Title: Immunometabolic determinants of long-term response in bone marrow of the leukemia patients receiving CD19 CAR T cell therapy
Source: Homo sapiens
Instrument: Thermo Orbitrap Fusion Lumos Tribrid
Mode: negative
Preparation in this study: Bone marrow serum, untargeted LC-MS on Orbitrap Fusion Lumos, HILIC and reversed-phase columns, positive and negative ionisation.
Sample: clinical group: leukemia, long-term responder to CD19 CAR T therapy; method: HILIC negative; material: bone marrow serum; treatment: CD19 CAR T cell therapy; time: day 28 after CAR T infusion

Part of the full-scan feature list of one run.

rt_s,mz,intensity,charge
285,295.1820,7.9e4,-
285,583.3447,7.3e5,-
285,195.0874,5.1e5,1
285,611.3768,3.4e5,1
285,609.3611,1.9e5,-
285,464.3150,1.5e5,-
285,263.9498,9.0e4,-
285,149.9447,8.5e4,-
286,147.0663,1.3e5,-
286,201.1132,9.9e4,-
286,103.9567,8.2e4,-
286,185.0819,8.1e4,-
287,160.9356,2.8e5,-
287,607.3459,1.5e5,-
287,194.0459,1.2e5,-
287,248.9604,7.3e4,-
288,132.8678,7.8e4,-
288,596.3580,7.8e4,-
288,228.1605,2.0e5,-
288,201.0535,1.8e5,-
288,211.0978,8.2e4,-
288,214.1449,8.0e4,-
288,142.9440,7.2e4,-
289,171.0775,1.2e5,-
289,161.0356,9.1e4,-
289,284.0832,7.6e4,-
289,509.3446,3.4e5,-
290,275.0231,7.8e4,-
291,183.1027,7.4e4,-
291,225.0981,3.3e5,-
291,269.0819,7.3e4,-
292,265.0749,2.5e5,-
292,612.2621,1.3e5,-
292,508.3411,1.2e6,-
292,177.0227,6.1e5,-
292,436.2837,1.7e5,-
292,532.2998,1.5e5,-
292,279.0698,8.6e4,-
292,173.0819,8.0e4,-
293,156.9909,8.6e4,-
293,290.1762,8.3e4,-
293,255.1966,7.9e4,-
293,86.0248,7.7e4,-
294,142.0203,9.7e4,-
294,83.0251,1.2e5,-
294,89.0261,1.1e5,-
294,223.1340,8.3e4,-
295,584.3844,2.9e5,-
295,273.0075,2.8e5,-
295,604.3608,1.6e5,-
295,558.3275,1.3e5,-
295,626.3473,1.3e5,1
295,581.3219,8.6e4,-
295,257.2393,7.4e4,-
296,528.3101,2.7e5,1
296,76.9700,8.9e4,-
296,147.9465,1.7e5,-
296,219.0775,1.2e5,-
297,178.2979,1.4e5,-
297,271.2279,1.3e5,-
297,196.9944,9.8e4,-
297,299.2592,9.5e4,-
297,285.2072,7.2e4,-
297,602.3474,9.6e5,1
297,506.3254,8.7e5,1
297,557.3213,4.7e5,-
297,636.3505,2.4e5,-
297,251.0786,1.8e5,-
297,494.3257,1.2e5,-
297,159.0564,9.6e4,-
297,664.3820,8.1e4,-
297,267.0905,7.0e4,-
298,530.3023,3.8e5,-
298,197.0317,8.3e4,-
299,194.9886,9.8e4,-
299,178.2952,1.8e5,-
299,263.9399,1.3e5,-
299,111.0312,1.2e5,-
300,122.0328,8.2e4,-
300,119.0170,8.7e5,-
300,179.0382,3.5e5,-
301,498.2900,2.7e5,1
301,531.3057,1.1e5,-
301,637.3540,7.4e4,-
301,568.3625,3.7e5,1
301,505.3135,2.7e5,-
301,123.9020,1.9e5,-
301,554.3975,1.3e5,-
302,482.3160,2.7e5,1
302,554.3669,1.6e5,-
302,538.3521,1.3e5,-
303,95.0251,9.0e5,-
303,172.0881,7.5e4,-
303,624.3887,7.4e4,-
304,105.0016,9.1e4,-
304,109.0407,8.2e5,-
304,303.2331,1.2e5,-
304,73.0307,9.2e4,-
305,504.3101,8.3e5,-
305,598.3735,4.4e5,1
